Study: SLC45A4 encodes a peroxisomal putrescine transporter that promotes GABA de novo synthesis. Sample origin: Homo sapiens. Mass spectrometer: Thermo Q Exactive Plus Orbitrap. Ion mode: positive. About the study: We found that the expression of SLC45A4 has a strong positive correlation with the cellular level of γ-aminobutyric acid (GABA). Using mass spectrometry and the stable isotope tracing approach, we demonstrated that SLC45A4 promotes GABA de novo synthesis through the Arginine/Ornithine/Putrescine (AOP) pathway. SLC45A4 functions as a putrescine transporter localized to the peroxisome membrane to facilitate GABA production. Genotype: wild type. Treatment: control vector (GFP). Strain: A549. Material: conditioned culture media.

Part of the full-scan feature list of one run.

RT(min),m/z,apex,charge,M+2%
8.81,540.330,3.7e4,-,-
8.82,145.134,4.5e4,-,-
8.83,141.102,5.4e4,-,-
8.83,564.359,4.0e4,-,-
8.84,119.086,5.2e4,-,-
8.84,197.128,3.9e4,-,-
8.84,401.207,1.2e5,-,-
8.84,100.051,5.3e4,-,-
8.84,392.288,3.9e4,-,-
8.85,147.162,8.1e4,-,-
8.85,182.032,6.1e4,-,-
8.85,185.129,4.4e4,-,-
8.85,404.249,3.8e4,-,-
8.85,178.022,7.3e4,-,-
8.85,225.072,5.7e4,-,-
8.87,111.067,6.5e4,-,-
8.89,134.118,4.5e4,-,-
8.89,308.091,3.9e4,-,-
8.90,196.154,3.7e4,-,-
8.91,203.934,7.2e4,-,-
8.91,175.001,1.3e5,-,-
8.91,310.222,3.8e4,-,-
8.92,309.217,3.8e4,-,-
8.96,178.009,1.4e5,-,-
8.96,195.114,6.5e4,-,-
8.97,166.052,4.3e4,-,-
8.99,167.049,5.3e4,-,-
8.99,178.881,3.7e4,-,-
9.00,261.131,4.1e4,-,-
9.00,119.086,4.7e4,-,-
9.01,123.100,4.2e4,-,-
9.01,564.359,4.2e4,-,-
9.02,650.396,3.8e4,-,-
9.02,205.107,3.8e4,-,-
9.02,225.196,3.7e4,-,-
9.02,213.160,3.7e4,-,-
9.03,241.050,1.2e5,-,-
9.04,318.264,4.4e4,-,-
9.05,355.011,4.5e4,-,-
9.07,94.066,4.0e4,-,-
9.09,145.134,3.8e4,-,-
9.11,222.005,1.2e5,-,-
9.11,280.954,5.3e4,-,-
9.12,135.176,5.4e4,-,-
9.12,180.978,4.6e4,-,-
9.12,168.946,4.1e4,-,-
9.12,285.174,3.7e4,-,-
9.13,265.177,8.9e4,-,-
9.14,247.004,3.8e4,-,-
9.16,200.023,1.8e5,-,-
9.16,262.981,7.4e4,-,-
9.16,584.356,3.9e4,-,-
9.17,186.995,7.3e4,-,-
9.17,481.317,4.2e4,-,-
9.19,142.134,5.2e4,-,-
9.20,119.086,5.5e4,-,-
9.20,144.928,7.2e4,-,-
9.25,184.889,8.5e4,-,-
9.28,392.288,4.0e4,-,-
9.32,460.276,5.0e4,-,-
9.32,385.210,4.9e4,-,-
9.33,139.012,3.8e4,-,-
9.34,97.065,3.7e4,-,-
9.35,87.056,3.8e4,-,-
9.37,189.073,1.6e5,-,-
9.37,142.948,7.0e4,-,-
9.37,131.082,4.0e4,-,-
9.38,209.078,4.8e4,-,-
9.38,584.356,3.8e4,-,-
9.38,338.108,4.7e4,-,-
9.38,103.039,4.2e4,-,-
9.38,392.288,3.7e4,-,-
9.39,342.176,4.8e4,-,-
9.39,225.196,4.1e4,-,-
9.39,140.057,3.7e4,-,-
9.40,267.120,4.4e4,-,-
9.41,138.066,3.7e4,-,-
9.41,208.935,3.9e4,-,-
9.41,128.107,3.9e4,-,-
9.41,155.076,3.8e4,-,-
9.43,259.115,3.9e4,-,-
9.43,203.092,4.5e4,-,-
9.43,268.176,4.3e4,-,-
9.43,258.103,3.8e4,-,-
9.43,89.048,3.7e4,-,-
9.44,230.079,1.2e5,-,-
9.44,153.103,4.8e4,-,-
9.44,114.067,4.0e4,-,-
9.44,284.134,4.0e4,-,-
9.44,327.141,1.6e5,-,-
9.44,228.983,4.3e4,-,-
9.44,204.123,4.2e4,-,-
9.46,182.067,9.2e4,-,-
9.46,320.035,7.3e4,-,-
9.46,226.034,6.9e4,-,-
9.46,271.079,5.2e4,-,-
9.46,183.076,4.6e4,-,-
9.46,200.989,4.0e4,-,-
9.47,215.053,4.3e4,-,-
9.47,201.037,5.0e4,-,-
9.47,207.086,3.7e4,-,-
9.49,175.108,5.0e4,-,-
9.49,182.081,4.4e4,-,-
9.49,264.846,8.8e4,-,-
9.49,173.067,4.9e4,-,-
9.49,245.063,4.2e4,-,-
9.49,287.110,3.8e4,-,-
9.50,298.053,1.5e5,-,-
9.50,95.086,4.0e4,-,-
9.50,126.055,3.8e4,-,-
9.51,249.073,1.4e5,-,-
9.51,406.280,1.3e5,-,-
9.51,315.123,1.3e5,-,-
9.51,195.114,9.3e4,-,-
9.51,344.157,7.5e4,-,-
9.51,126.066,6.3e4,-,-
9.51,141.066,6.2e4,-,-
9.51,227.128,4.9e4,-,-
9.51,148.080,4.8e4,-,-
9.51,392.287,4.6e4,-,-
9.51,302.269,4.5e4,-,-
9.51,540.330,4.0e4,-,-
9.51,154.086,3.8e4,-,-
9.52,230.175,5.3e4,-,-
9.52,266.160,4.5e4,-,-
9.52,344.207,4.4e4,-,-
9.52,481.317,4.4e4,-,-
9.52,202.107,3.9e4,-,-
9.52,342.176,3.7e4,-,-
9.52,460.276,4.0e4,-,-
9.52,240.196,3.8e4,-,-
9.53,206.129,5.1e4,-,-
9.53,198.062,4.9e4,-,-
9.53,256.264,4.9e4,-,-
9.53,235.951,4.8e4,-,-
9.53,184.097,4.6e4,-,-
9.53,142.086,4.6e4,-,-
9.53,213.160,4.3e4,-,-
9.54,140.045,9.3e4,-,-
9.54,240.108,5.6e4,-,-
9.54,169.086,3.8e4,-,-
9.55,278.862,1.2e5,-,-
9.55,252.977,1.2e5,-,-
9.55,133.028,7.9e4,-,-
9.55,269.150,4.4e4,-,-
9.55,185.019,4.1e4,-,-
9.55,87.056,4.0e4,-,-
9.55,310.222,3.8e4,-,-
9.55,284.134,3.8e4,-,-
9.55,243.064,5.4e4,-,-
9.55,191.091,4.6e4,-,-
9.55,153.091,4.3e4,-,-
9.55,154.123,4.1e4,-,-
9.56,184.035,9.3e4,-,-
9.56,196.097,5.9e4,-,-
9.56,164.079,5.6e4,-,-
9.56,264.884,5.6e4,-,-
9.56,157.050,5.4e4,-,-
9.56,276.196,5.0e4,-,-
9.56,185.081,4.7e4,-,-
9.56,240.131,4.7e4,-,-
9.56,437.815,4.6e4,-,-
9.56,203.092,4.5e4,-,-
9.56,270.279,3.7e4,-,-
9.56,382.837,1.3e5,-,-
9.56,183.051,1.2e5,-,-
9.56,371.316,1.1e5,-,-
9.56,297.217,1.1e5,-,-
9.56,206.139,1.1e5,-,-
9.56,240.906,9.2e4,-,-
9.56,399.250,8.5e4,-,-
9.56,259.154,7.8e4,-,-
9.56,144.934,6.6e4,-,-
9.56,220.916,5.4e4,-,-
9.56,179.118,5.1e4,-,-
9.56,237.159,4.9e4,-,-
9.56,210.113,4.8e4,-,-
9.56,247.227,4.7e4,-,-
9.56,180.087,4.6e4,-,-
9.56,293.098,4.5e4,-,-
9.56,432.859,4.4e4,-,-
9.56,244.227,4.4e4,-,-
9.56,377.882,4.0e4,-,-
9.56,207.123,3.9e4,-,-
9.57,264.253,5.5e4,-,-
9.57,112.076,4.6e4,-,-
9.57,123.117,4.2e4,-,-
9.57,230.139,4.2e4,-,-
9.57,279.074,3.8e4,-,-
9.57,126.092,3.7e4,-,-
9.58,158.913,1.3e5,-,-
9.58,419.315,7.8e4,-,-
9.58,256.154,5.0e4,-,-
9.58,228.123,4.6e4,-,-
9.58,129.018,3.8e4,-,-
9.59,200.128,1.6e5,-,-
9.59,168.102,8.1e4,-,-
9.59,388.342,7.8e4,-,-
9.59,138.030,7.6e4,-,-
9.59,206.067,5.1e4,-,-
9.59,97.065,4.1e4,-,-
9.59,76.076,3.8e4,-,-
9.59,250.057,8.4e4,-,-
9.59,106.050,5.5e4,-,-
9.59,167.107,5.3e4,-,-
9.59,131.057,4.9e4,-,-
9.59,188.092,4.4e4,-,-
9.59,197.128,4.0e4,-,-
9.59,179.128,3.9e4,-,-
9.60,326.196,4.4e4,-,-
9.60,114.067,4.0e4,-,-
9.61,392.264,1.4e5,-,-
9.61,442.147,5.6e4,-,-
9.61,389.257,4.9e4,-,-
9.61,213.087,4.1e4,-,-
9.61,309.217,4.1e4,-,-
9.61,138.066,3.9e4,-,-
9.61,162.076,1.2e5,-,-
9.61,284.870,8.3e4,-,-
9.61,175.108,3.9e4,-,-
9.62,158.056,7.2e4,-,-
9.62,206.102,5.3e4,-,-
9.62,160.097,4.7e4,-,-
9.62,181.134,4.3e4,-,-
9.62,183.113,4.1e4,-,-
9.62,380.254,4.4e4,-,-
9.62,115.095,4.0e4,-,-
9.62,302.196,3.9e4,-,-
9.63,231.098,5.0e4,-,-
9.63,98.061,3.8e4,-,-
9.64,298.101,1.5e5,-,-
9.64,222.062,9.9e4,-,-
9.64,168.066,4.0e4,-,-
9.64,386.239,4.2e4,-,-
9.64,227.175,4.2e4,-,-
9.64,113.054,4.1e4,-,-
9.64,287.110,3.9e4,-,-
9.65,201.037,5.6e4,-,-
9.65,146.092,5.5e4,-,-
9.65,215.053,3.9e4,-,-
9.67,159.113,4.6e4,-,-
9.67,176.103,3.7e4,-,-
9.67,253.080,4.6e4,-,-
9.68,238.180,6.5e4,-,-
9.68,650.396,4.3e4,-,-
9.68,185.081,4.1e4,-,-
9.69,198.113,5.0e4,-,-
9.69,278.211,4.8e4,-,-
9.69,85.040,4.7e4,-,-
9.69,160.062,4.5e4,-,-
9.69,209.078,4.4e4,-,-
9.69,240.180,4.2e4,-,-
9.69,144.066,4.1e4,-,-
9.69,222.149,3.8e4,-,-
9.70,680.442,4.4e4,-,-
9.70,259.115,3.9e4,-,-
9.70,243.083,3.8e4,-,-
9.71,328.212,5.5e4,-,-
9.71,225.196,3.9e4,-,-
9.71,113.046,9.4e4,-,-
9.73,203.151,4.2e4,-,-
9.73,183.077,4.0e4,-,-
9.74,198.185,4.8e4,-,-
9.74,150.076,4.5e4,-,-
9.74,235.154,3.9e4,-,-
9.74,123.117,3.8e4,-,-
9.74,584.357,3.8e4,-,-
9.75,174.149,4.1e4,-,-
9.76,115.095,4.1e4,-,-
9.76,271.079,5.1e4,-,-
9.77,108.056,5.0e4,-,-
9.77,274.959,4.8e4,-,-
9.78,120.102,4.2e4,-,-
9.78,385.210,4.0e4,-,-
9.79,157.080,5.6e4,-,-
9.79,114.067,4.1e4,-,-
9.79,174.128,3.9e4,-,-
9.80,301.056,4.7e4,-,-
9.80,267.120,4.0e4,-,-
9.80,244.227,3.8e4,-,-
9.81,183.113,3.7e4,-,-
9.82,278.131,3.9e4,-,-
9.85,402.117,4.2e4,-,-
9.85,279.074,3.9e4,-,-
9.86,244.094,1.6e5,-,-
9.86,355.233,4.5e4,-,-
9.86,157.083,4.2e4,-,-
9.86,158.096,4.1e4,-,-
9.86,344.207,3.9e4,-,-
9.86,310.222,3.8e4,-,-
9.86,299.110,1.1e5,-,-
9.86,239.089,8.7e4,-,-
9.86,393.298,6.2e4,-,-
9.86,460.276,4.0e4,-,-
9.88,269.016,1.3e5,-,-
9.88,210.113,4.0e4,-,-
9.89,173.067,3.7e4,-,-
9.91,227.175,4.0e4,-,-
9.92,214.984,4.7e4,-,-
9.92,84.056,3.8e4,-,-
9.92,222.149,3.7e4,-,-
9.95,366.139,4.5e4,-,-
9.95,250.058,3.8e4,-,-
9.95,584.356,3.8e4,-,-
9.95,233.078,9.0e4,-,-
9.95,200.201,3.9e4,-,-
9.95,317.209,3.9e4,-,-
9.95,186.995,3.8e4,-,-
9.95,126.092,3.7e4,-,-
9.97,157.170,4.2e4,-,-
9.97,182.139,4.3e4,-,-
9.97,272.258,3.8e4,-,-
10.01,268.176,4.1e4,-,-
10.01,220.044,3.7e4,-,-
10.01,184.889,6.0e4,-,-
10.01,240.131,3.9e4,-,-
10.02,380.254,3.7e4,-,-
10.04,481.317,4.5e4,-,-
10.04,318.264,3.9e4,-,-
10.06,264.060,8.0e4,-,-
10.07,208.935,5.0e4,-,-
10.07,338.108,4.4e4,-,-
10.07,252.189,4.4e4,-,-
10.07,404.249,3.7e4,-,-
10.10,392.287,4.1e4,-,-
10.11,263.013,8.3e4,-,-
10.11,224.121,4.2e4,-,-
10.14,195.155,1.1e5,-,-
10.15,253.044,6.6e4,-,-
10.15,245.099,4.1e4,-,-
10.18,310.222,3.9e4,-,-
10.18,318.264,3.8e4,-,-
10.18,207.086,3.7e4,-,-
10.18,218.988,4.9e4,-,-
10.20,247.034,8.7e4,-,-
10.20,226.165,4.1e4,-,-
10.22,481.317,3.8e4,-,-
10.25,584.356,4.1e4,-,-
10.26,230.989,1.1e5,-,-
10.27,386.239,4.2e4,-,-
10.27,259.115,3.7e4,-,-
10.27,460.276,3.7e4,-,-
10.29,232.023,6.8e4,-,-
10.29,278.211,3.9e4,-,-
10.29,302.196,4.1e4,-,-
10.31,105.043,4.2e4,-,-
10.31,177.038,4.1e4,-,-
10.34,222.170,3.8e4,-,-
10.34,154.123,3.7e4,-,-
10.34,222.149,4.0e4,-,-
10.34,385.210,3.7e4,-,-
10.35,107.967,7.7e4,-,-
10.35,203.092,4.0e4,-,-
10.36,182.978,1.7e5,-,-
10.36,402.117,3.8e4,-,-
10.37,205.033,4.6e4,-,-
10.37,650.396,3.9e4,-,-
10.37,220.044,3.8e4,-,-
10.40,224.164,4.1e4,-,-
10.40,259.105,3.9e4,-,-
10.42,249.050,1.4e5,-,-
10.42,186.995,4.5e4,-,-
10.43,203.934,5.4e4,-,-
10.44,254.005,1.6e5,-,-
10.44,163.983,4.4e4,-,-
10.46,179.118,4.4e4,-,-
10.47,564.359,3.8e4,-,-
10.49,167.107,3.9e4,-,-
10.50,222.005,4.4e4,-,-
10.52,160.097,3.7e4,-,-
10.54,174.149,3.7e4,-,-
10.54,172.058,6.3e4,-,-
10.55,650.396,4.1e4,-,-
10.55,117.066,4.2e4,-,-
10.55,584.356,3.7e4,-,-
10.61,386.238,4.5e4,-,-
10.62,402.117,4.0e4,-,-
10.62,302.196,3.7e4,-,-
10.63,310.222,4.0e4,-,-
10.65,343.039,4.9e4,-,-
10.65,134.118,4.2e4,-,-
10.66,157.170,4.1e4,-,-
10.68,481.317,4.8e4,-,-
10.68,301.088,4.8e4,-,-
10.68,112.076,4.0e4,-,-
10.71,167.118,5.1e4,-,-
10.71,205.033,3.9e4,-,-
10.71,207.123,3.8e4,-,-
10.73,197.101,1.1e5,-,-
10.73,230.248,5.4e4,-,-
10.73,226.165,4.1e4,-,-
10.73,112.076,3.7e4,-,-
10.74,194.147,4.9e4,-,-
10.74,181.061,8.9e4,-,-
10.74,176.116,6.8e4,-,-
10.74,219.095,5.1e4,-,-
10.74,404.249,3.9e4,-,-
10.74,84.056,3.9e4,-,-
10.74,256.154,3.8e4,-,-
10.74,82.053,3.7e4,-,-
